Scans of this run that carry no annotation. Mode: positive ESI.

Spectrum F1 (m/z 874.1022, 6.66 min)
High (>20%): 872.5880 874.1036
Mid (5-20%): 871.6378 872.1216
Low (<5%): 175.1340 217.1006 233.1712 293.1380 437.2379 447.2996 505.3388 524.3450 559.8045 567.5213 707.4971 858.7561 871.1278 871.1786

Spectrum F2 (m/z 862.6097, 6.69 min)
High (>20%): 101.0921 115.0735 117.0868 157.1204 185.1154 215.1437 233.1749 244.1678 273.1889 302.2099 360.2556 389.2567 447.3096 505.3409 795.5449 858.5831 859.0801 859.5875

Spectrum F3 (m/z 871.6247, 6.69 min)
High (>20%): 101.0904 157.1191 244.1660 273.6956 388.2600 413.3660 505.3347 563.3832 621.4190 681.4560 793.5316 822.7917 823.6693 825.9478 862.6130 869.6690 870.1122 871.6259

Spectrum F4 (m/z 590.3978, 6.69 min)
High (>20%): 590.3986
Mid (5-20%): 81.0209 99.0419 155.0755 192.0569 203.0794 233.1695 248.9235 261.1445 263.2103 268.0173 320.1794 542.9005 568.3802 577.4799 585.9072 586.0313 588.4556

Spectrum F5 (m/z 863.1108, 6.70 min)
High (>20%): 99.0759 117.0890 157.1181 175.1311 186.1227 215.1459 244.1670 273.1872 302.2081 331.2273 360.2527 389.2654 447.2955 563.3867 621.4235 679.4639 737.5069 859.0849

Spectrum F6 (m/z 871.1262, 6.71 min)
High (>20%): 99.0769 186.1190 215.1691 233.1745 447.2933 563.3738 621.4164 737.5017 795.5366 869.5591 871.1285
Mid (5-20%): 117.0902 163.0455 175.1290 244.1800 505.3340 853.5723 866.1064

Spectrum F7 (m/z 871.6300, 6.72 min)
High (>20%): 99.0749 175.1277 186.1222 244.1771 291.2169 427.2941 447.2898 449.3021 505.3343 621.4237 621.4551 679.4598 737.5043 795.5300 867.6449 868.6750 869.6439 871.6298

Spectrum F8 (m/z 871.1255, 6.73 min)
High (>20%): 101.0918 157.1016 175.1347 186.1232 215.1448 505.3326 621.4118 737.5058 868.6210 871.1271
Mid (5-20%): 159.1325 273.1718 299.7293 371.2362 497.7146 563.3736 679.4636 738.5041

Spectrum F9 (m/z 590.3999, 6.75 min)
High (>20%): 590.3987
Mid (5-20%): 117.0858 213.7767 227.2032 232.1280 247.8303 250.1568 290.1687 327.1396 343.1295 351.1255 356.7278 389.2609 412.3655 563.3683 576.5824 587.4663 588.4114

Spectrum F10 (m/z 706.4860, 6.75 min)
High (>20%): 365.1364 366.1384 706.4794
Mid (5-20%): 99.0777 115.0699 157.1183 233.1732 283.2645 363.9241 367.1368 438.7887 704.8160
Low (<5%): 248.1653 337.0990 400.3985 535.0594 676.9948 701.6238

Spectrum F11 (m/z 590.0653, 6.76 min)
High (>20%): 590.0698
Mid (5-20%): 117.0918 166.1278 174.0732 186.1230 193.1347 197.1139 209.1896 213.7860 232.9622 249.0631 291.1510 351.2382 389.2564 574.0974 587.3196 588.4407 588.5421

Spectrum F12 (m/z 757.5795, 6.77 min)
High (>20%): 757.5750
Mid (5-20%): 99.0831 157.1159 206.1398 215.1437 215.1573 240.0152 248.1670 400.2648 409.7590 443.2541 445.2461 459.3145 466.3076 558.3892 563.3857 571.9120 755.4857

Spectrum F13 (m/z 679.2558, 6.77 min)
High (>20%): 337.1041 365.1386
Mid (5-20%): 175.1316 338.1101 366.1403 677.5239
Low (<5%): 195.1469 224.1664 233.1773 337.0551 367.1452 510.0647 515.2791 587.5541 676.4883 677.4681

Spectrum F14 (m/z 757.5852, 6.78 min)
High (>20%): 757.5816
Mid (5-20%): 101.0872 137.1037 175.1258 227.1255 244.1768 267.1754 293.2038 329.9066 400.7634 440.3198 445.2326 495.3304 554.3810 664.4595 755.6259 755.6771 755.9850

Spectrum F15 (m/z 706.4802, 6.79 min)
High (>20%): 365.1360 366.1397 706.4811
Mid (5-20%): 108.0821 117.0884 204.1592 233.1764 261.1370 262.1301 283.2633 302.7044 367.1424 467.3063 540.1570 679.4774 703.5201 703.6077 704.5377

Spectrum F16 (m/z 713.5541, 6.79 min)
High (>20%): 713.5554
Mid (5-20%): 87.0434 135.1109 157.1012 157.1214 175.1305 195.1422 243.0074 283.2714 338.0933 365.1376 640.9440 679.4656 710.4647 710.8132 711.4122 711.4839 711.5702

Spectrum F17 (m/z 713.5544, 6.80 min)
High (>20%): 713.5536
Mid (5-20%): 108.0903 215.1530 249.0628 337.0996 505.3349 710.4252 711.4169 711.5717 711.8179
Low (<5%): 137.0945 145.0985 253.1870 291.2173 323.1702 430.2758 609.3973 621.4190

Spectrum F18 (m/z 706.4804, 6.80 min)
High (>20%): 365.1368 366.1429 706.4813
Mid (5-20%): 166.1238 175.1327 186.1191 233.1718 244.1656 283.2689 290.1544 383.2711 409.7932 438.2899 699.8250
Low (<5%): 108.0799 363.9222 402.9547 643.7823

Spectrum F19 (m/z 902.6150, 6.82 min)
High (>20%): 157.0965 900.1460 902.6197
Mid (5-20%): 99.0330 117.0885 177.0922 371.1208 395.2187 409.2425 484.3036 513.8688 515.9131 566.8433 637.4219 787.5753 873.5977 899.9384 900.6722

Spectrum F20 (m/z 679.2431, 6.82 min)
High (>20%): 337.1053 365.1353 366.1396
Mid (5-20%): 117.0866 338.1095 677.5291
Low (<5%): 96.0521 115.0737 137.1143 175.1313 233.1773 335.1971 337.1641 533.1217 622.0392

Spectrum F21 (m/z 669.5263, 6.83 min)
High (>20%): 669.5301
Mid (5-20%): 177.1114 195.8044 196.0096 217.0234 228.2088 233.1898 281.1090 304.1698 353.1540 365.1396 381.3473 410.4822 666.4587 666.6143 667.4322 667.5005 667.6610

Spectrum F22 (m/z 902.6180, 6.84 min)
High (>20%): 902.6241
Mid (5-20%): 301.0395 359.7447 505.3370 838.9993 899.5973 900.1558 900.6292
Low (<5%): 156.0958 217.1027 313.2096 337.1011 395.3749 613.4231 621.7661 679.4520 874.3260 898.6130

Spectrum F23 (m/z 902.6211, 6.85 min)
High (>20%): 902.6233
Mid (5-20%): 99.0747 186.1201 385.0821 447.3055 679.4642 883.4113 900.6406
Low (<5%): 81.0265 197.1137 233.1721 255.2234 351.1499 360.2486 505.3222 898.6544 899.6395 900.1506

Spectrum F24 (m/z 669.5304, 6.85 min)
High (>20%): 669.5318
Mid (5-20%): 248.1225 299.0608 355.0728 355.1775 650.5375 667.4934 667.5494
Low (<5%): 144.9763 175.1316 216.0151 224.1359 278.0497 302.8335 400.1661 548.4570 658.4756 667.6024

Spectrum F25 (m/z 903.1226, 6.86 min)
High (>20%): 901.6157 903.1250
Mid (5-20%): 899.6414 900.1495 900.6414
Low (<5%): 117.0862 233.1714 389.2402 505.3342 535.3820 563.3807 836.0248 853.5792 895.1913 899.1288 899.5828 901.1484 901.5207

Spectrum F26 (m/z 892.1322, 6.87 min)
High (>20%): 81.0250 117.0861 157.1213 175.1323 186.1231 206.1402 215.1440 233.1726 244.1656 273.1794 302.2091 331.2250 360.2495 505.3315 563.3749 737.4987 888.1003 888.5895

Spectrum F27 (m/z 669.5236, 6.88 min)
High (>20%): 669.5269
Mid (5-20%): 139.1117 173.1065 565.5234 666.6288 667.9373
Low (<5%): 155.0030 211.1039 298.2143 325.1865 365.1328 367.2756 402.2923 495.3256 542.3564 551.5121 607.5844 667.5693

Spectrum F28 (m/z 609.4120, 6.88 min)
High (>20%): 529.4055 609.4128
Mid (5-20%): 99.0783 108.0807 115.0777 127.1055 151.1080 175.1377 194.1008 198.0913 225.1536 249.0647 286.8611 337.0926 387.7213 467.3143 529.2844 563.5583

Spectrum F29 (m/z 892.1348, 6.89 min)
High (>20%): 101.0911 117.0867 175.1314 186.1232 215.1478 233.1754 244.1637 273.1896 302.2064 331.2336 360.2490 447.2940 505.3480 679.4611 737.5127 888.0946 888.6028 889.1016

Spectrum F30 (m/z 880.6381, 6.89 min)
High (>20%): 101.0921 108.0828 115.0718 117.0854 137.1048 157.1189 166.1276 175.1320 204.1518 217.1001 233.1774 291.2186 292.2161 320.2340 367.2699
Mid (5-20%): 87.0431 99.0748 224.1671

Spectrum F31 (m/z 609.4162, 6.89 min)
High (>20%): 175.0934 261.1410 529.4116 609.4138
Mid (5-20%): 117.0840 213.1148 233.1234 266.1679 297.2564 302.2156 323.3070 337.1075 342.2092 502.3116 525.3636 607.3207 607.4753 607.6479

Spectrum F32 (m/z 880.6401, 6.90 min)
High (>20%): 101.0916 108.0840 115.0727 117.0870 137.1046 157.1212 166.1219 175.1314 204.1534 217.1021 233.1751 234.1745 262.1942 320.2409 349.2572
Mid (5-20%): 99.0747 195.1487 291.2177

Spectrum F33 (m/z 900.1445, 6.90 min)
High (>20%): 115.0757 157.1100 175.1317 233.1728 310.1827 360.2466 389.2544 445.8264 561.3618 563.3806 621.4106 679.4620 853.5677 860.1774 896.5120 900.1523
Mid (5-20%): 253.1952 445.2671

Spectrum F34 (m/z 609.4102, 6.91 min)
High (>20%): 609.4099
Mid (5-20%): 115.0711 117.0867 157.1206 175.1305 232.1197 247.8308 279.2326 290.1566 302.2054 339.2878 357.1907 365.1352 481.2344 529.4120 530.3184 530.4461 607.5185

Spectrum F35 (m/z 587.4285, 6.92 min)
High (>20%): 108.0807 115.0726 117.0879 137.1039 157.1188 166.1274 175.1311 233.1731 425.3180 558.0073
Mid (5-20%): 87.0377 99.0752 167.1557 195.1508 291.2175 367.2695 507.4252 541.4061

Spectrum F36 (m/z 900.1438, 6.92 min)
High (>20%): 117.0894 157.1225 447.2910 563.3727 900.1406
Mid (5-20%): 101.0930 159.1343 186.1241 215.1405 252.1854 563.9049 619.4631 650.9772 679.4429 680.4541 853.5593 854.5961 898.1627

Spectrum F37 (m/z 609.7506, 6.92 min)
High (>20%): 609.7452
Mid (5-20%): 95.0834 101.0616 108.0813 117.0868 167.0361 214.1207 228.8174 232.1125 279.2301 305.8736 342.3186 371.2467 386.2144 387.2184 467.2964 529.1766 607.5762

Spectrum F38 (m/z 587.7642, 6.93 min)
High (>20%): 87.0400 101.0907 108.0810 117.0870 137.1046 166.1262 175.1284 233.1736 586.0490
Mid (5-20%): 99.0772 115.0720 118.0917 157.1213 176.1375 309.2309 349.2596 425.3108 465.3444

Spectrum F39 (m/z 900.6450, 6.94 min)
High (>20%): 117.0851 159.1471 175.1316 179.0740 199.1004 215.1505 233.1759 328.1916 331.2077 448.2937 621.4100 679.4610 737.5110 796.5454 853.5850 892.1279 898.7191 900.6475

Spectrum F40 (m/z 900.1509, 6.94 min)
High (>20%): 117.0879 175.1324 244.1651 900.1420
Mid (5-20%): 101.0955 108.0791 157.1002 159.1352 233.1730 291.2141 311.2215 389.2578 447.2945 679.4707 737.5084 738.5056 898.1744 898.6098

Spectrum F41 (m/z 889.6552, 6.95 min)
High (>20%): 99.0758 117.0880 157.0995 175.1319 186.1231 215.1423 244.1648 273.1861 302.2121 331.2271 447.2923 505.3355 563.3765 621.4204 679.4585 737.4987 795.5397 853.5839

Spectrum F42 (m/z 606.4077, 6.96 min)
High (>20%): 115.0712 174.0690 194.1044 213.0912 227.1977 232.1107 251.8243 261.1451 293.1227 307.1286 366.1481 380.7551 407.7344 551.3181 563.3826 603.2719 603.4622 603.4903

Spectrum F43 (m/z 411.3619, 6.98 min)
High (>20%): 411.3633
Mid (5-20%): 85.0598 109.0990 135.1191 161.0949 175.1097 193.8790 217.0018 218.0074 230.8937 255.1791 267.1136 275.2726 289.0334 315.2828 352.1280 367.9998 409.2299

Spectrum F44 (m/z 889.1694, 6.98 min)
High (>20%): 99.0742 101.0928 117.0868 175.1325 186.1219 215.1457 233.1714 244.1660 273.1841 302.2093 331.2274 447.3000 505.3454 563.3762 621.4269 679.4596 737.4998 795.5397

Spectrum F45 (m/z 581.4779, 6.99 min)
High (>20%): 581.4766
Mid (5-20%): 263.2329 389.0525 477.2784 558.0089 578.6481 579.5182
Low (<5%): 111.1028 139.1184 162.9794 195.0080 240.0053 267.1469 338.1143 399.1706 423.1757 578.9363 579.6708

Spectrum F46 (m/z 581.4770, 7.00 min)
High (>20%): 581.4736
Mid (5-20%): 193.7739 251.0414 411.3577 578.6555 579.4916 579.6683
Low (<5%): 153.1577 233.2257 265.1316 268.9582 310.3117 375.0504 390.0580 401.3513 405.3308 408.7640 579.3135

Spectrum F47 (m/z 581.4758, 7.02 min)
High (>20%): 578.6649 581.4778
Mid (5-20%): 85.0974 203.1786 230.0255 325.1364 337.0977 352.9344 356.2996 392.9077 411.3657 412.3725 535.1737 558.0089 579.3570 579.4654 579.4977 579.6543

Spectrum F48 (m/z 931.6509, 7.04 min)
High (>20%): 931.6472
Mid (5-20%): 117.0864 186.1233 313.1256 337.1100 349.2582 472.1786 483.1014 614.6770 642.0057 668.8973 795.5397 851.4229 853.5880 929.1642 929.2188 929.6367 929.6949

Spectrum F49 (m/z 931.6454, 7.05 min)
High (>20%): 931.6408
Mid (5-20%): 929.6636
Low (<5%): 88.0498 111.0755 166.1248 197.1012 267.1796 271.1056 271.2055 283.0053 302.9308 331.2025 445.2139 621.4374 828.0621 916.2518 928.1863 929.1586

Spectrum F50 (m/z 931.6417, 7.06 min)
High (>20%): 931.6442
Mid (5-20%): 99.0758 919.5862 928.1526 929.1573 929.6752
Low (<5%): 81.0333 186.1266 244.1608 316.7067 330.7212 513.3544 604.5363 872.9317 911.6082 927.6396 928.6923 928.9688

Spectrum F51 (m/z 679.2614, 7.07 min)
High (>20%): 337.1043 365.1363 366.1380
Mid (5-20%): 338.1102
Low (<5%): 217.0988 279.0577 339.1090 367.1358 399.0761 664.0430 676.6360 677.4788

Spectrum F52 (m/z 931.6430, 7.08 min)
High (>20%): 931.6434
Mid (5-20%): 928.6472 929.1646 929.6664
Low (<5%): 99.0771 115.0708 261.1323 301.1942 336.6740 389.2552 415.7450 505.3284 621.4346 679.4699 737.4965 738.5391 764.9764 910.6108

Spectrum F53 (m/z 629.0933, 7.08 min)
High (>20%): 629.0926
Mid (5-20%): 82.0292 137.1058 193.1055 217.1015 290.1660 317.8914 331.2031 331.2316 358.2275 363.0881 415.6961 447.2868 465.2380 468.8062 558.0023 625.5096 627.2567

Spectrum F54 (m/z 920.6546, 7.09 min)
High (>20%): 115.0720 117.0861 157.1193 175.1311 186.1214 233.1748 244.1664 273.1849 302.2042 331.2352 360.2481 621.4216 737.5062 916.6212 917.1179 917.6198 917.6995 918.6934

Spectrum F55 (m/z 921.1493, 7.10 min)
High (>20%): 117.0874 157.0996 157.1202 175.1278 186.1228 206.1405 215.1428 235.1613 244.1666 273.1893 302.2118 360.2515 389.2621 447.2868 505.3351 737.5039 916.6155 917.1223

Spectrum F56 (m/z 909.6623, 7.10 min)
High (>20%): 101.0940 108.0826 115.0732 117.0881 137.1031 157.1181 159.1336 175.1317 195.1498 233.1723 262.1987 291.2156 292.2183 367.2730 425.3187
Mid (5-20%): 204.1537 224.1676 271.1944

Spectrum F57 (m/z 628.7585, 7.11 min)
High (>20%): 628.7607
Mid (5-20%): 91.0130 175.1306 232.1112 262.1305 290.1480 363.9226 380.2431 423.1956 441.3065 458.2964 473.7791 481.2144 575.9902 591.0554 595.3143 626.0019 626.0840

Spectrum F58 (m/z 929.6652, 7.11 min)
High (>20%): 447.3026 505.3405 679.4659 737.5013 929.6757
Mid (5-20%): 157.1082 186.1219 244.1670 264.1845 389.2696 425.3474 504.3109 583.8942 621.4349 730.3546 795.5413 908.7538 914.6404

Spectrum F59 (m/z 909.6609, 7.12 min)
High (>20%): 101.0934 115.0737 117.0878 137.1048 157.1211 159.1350 166.1267 175.1311 204.1510 233.1758 262.1960 291.2162 291.7188 320.2408 349.2610 407.3017
Mid (5-20%): 87.0384 99.0757

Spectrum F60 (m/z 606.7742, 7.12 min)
High (>20%): 99.0743 108.0836 115.0660 117.0867 175.1302
Mid (5-20%): 79.0574 97.0615 137.1029 157.1226 207.0188 233.1796 234.1568 347.2651 367.2667 375.2289 407.2998 483.3415 603.4952

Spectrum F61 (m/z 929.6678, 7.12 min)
High (>20%): 175.1386 621.4072 679.4623 853.5923 929.6611
Mid (5-20%): 108.0827 186.1021 243.1614 389.2746 390.2625 403.1978 447.2882 563.3762 795.5470 851.5770 855.5752 868.5696 915.7634

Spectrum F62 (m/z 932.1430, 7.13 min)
High (>20%): 932.1442
Mid (5-20%): 929.1674 929.6662
Low (<5%): 117.0893 186.1323 197.1245 215.1455 302.7219 303.2076 337.1114 447.2947 532.3904 679.4525 737.5031 796.5591 929.8805 930.1735 930.3802

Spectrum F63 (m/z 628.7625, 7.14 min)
High (>20%): 628.7637
Mid (5-20%): 108.0793 137.1017 193.7694 215.1397 233.1104 262.1362 267.1731 292.1574 299.1532 320.1734 328.1729 358.1871 414.7383 563.3785 595.3300 620.1200 627.0978

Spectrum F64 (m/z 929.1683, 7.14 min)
High (>20%): 117.0842 175.1203 215.1449 328.7575 389.2528 418.2900 485.2903 505.3362 677.4496 679.4597 737.4870 738.5021 771.1985 777.5223 853.5920 911.6352 926.6749 929.1564

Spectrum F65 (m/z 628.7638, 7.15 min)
High (>20%): 628.7593
Mid (5-20%): 81.0252 115.0705 155.0775 157.1221 175.1367 193.7710 203.0895 213.1165 233.1118 247.8289 262.1421 348.2079 414.7449 415.2523 501.8077 525.3494 626.3600

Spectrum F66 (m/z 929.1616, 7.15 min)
High (>20%): 101.0934 115.0685 186.1278 209.1021 215.1617 233.1731 234.1751 302.2095 447.2949 505.3423 563.3754 572.3997 679.4562 737.5026 738.5048 795.5400 927.2075 929.1627

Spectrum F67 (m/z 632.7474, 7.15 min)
High (>20%): 629.0934 629.4315 629.7616
Mid (5-20%): 81.0292 100.0767 229.0374 233.1749 290.1578 390.7625 447.2917 522.2508 528.5390 564.3704 572.1032 597.4870 630.0971 630.4065 630.7390

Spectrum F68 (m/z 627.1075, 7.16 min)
High (>20%): 623.0314 624.0327
Mid (5-20%): 175.1289 177.1673 193.7694 203.0908 213.1202 248.1824 311.1495 430.1390 541.0064 624.1184 624.5331 625.0361
Low (<5%): 201.1303 247.8403 248.9593 322.2118

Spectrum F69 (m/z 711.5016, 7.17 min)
High (>20%): 175.1350 365.1367 366.1420 505.3456 708.5793
Mid (5-20%): 117.0845 157.1215 186.1268 233.1568 255.0086 279.2003 291.2178 311.7254 347.2944 367.1515 621.4264 707.5709 709.5781

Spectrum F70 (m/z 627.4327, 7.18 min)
High (>20%): 624.0360
Mid (5-20%): 155.0738 174.0692 193.7760 232.1165 261.1360 271.8257 290.1587 291.2275 328.1799 337.1082 447.2979 621.4141 623.0423 624.3867 624.5392 625.0323 625.4933

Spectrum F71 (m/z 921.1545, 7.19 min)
High (>20%): 99.0765 117.0867 175.1318 186.1237 215.1435 233.1751 244.1638 273.1875 302.2079 302.7099 360.2473 389.2491 389.2733 505.3347 621.4131 737.5188 795.5413 853.5689

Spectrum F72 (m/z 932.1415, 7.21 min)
High (>20%): 932.1421
Mid (5-20%): 244.1644 929.1652 929.6680 930.1675
Low (<5%): 115.0697 206.1335 447.3091 477.3427 505.3331 621.4120 677.4496 679.4656 738.5137 795.5039 796.5570 911.6232 929.6135

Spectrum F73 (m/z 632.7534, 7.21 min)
High (>20%): 629.0909 629.4297 629.7723
Mid (5-20%): 159.1353 167.0688 175.0752 186.1217 190.0112 272.1404 283.2636 290.1516 365.1454 488.3339 505.3291 590.8758 621.4197 628.7574 630.0863

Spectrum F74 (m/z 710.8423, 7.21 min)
High (>20%): 365.1343 366.1368
Mid (5-20%): 117.0834 157.1234 166.1278 175.1307 176.1306 233.1730 253.8440 318.2287 389.2611 427.2942 463.0546 545.3690 621.4192 679.4661 707.5437 708.5817

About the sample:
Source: Homo sapiens
MS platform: maXis
Study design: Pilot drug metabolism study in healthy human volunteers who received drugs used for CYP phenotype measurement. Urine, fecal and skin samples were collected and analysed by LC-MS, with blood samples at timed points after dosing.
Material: skin
Clinical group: healthy
Project: DrugMetabolism
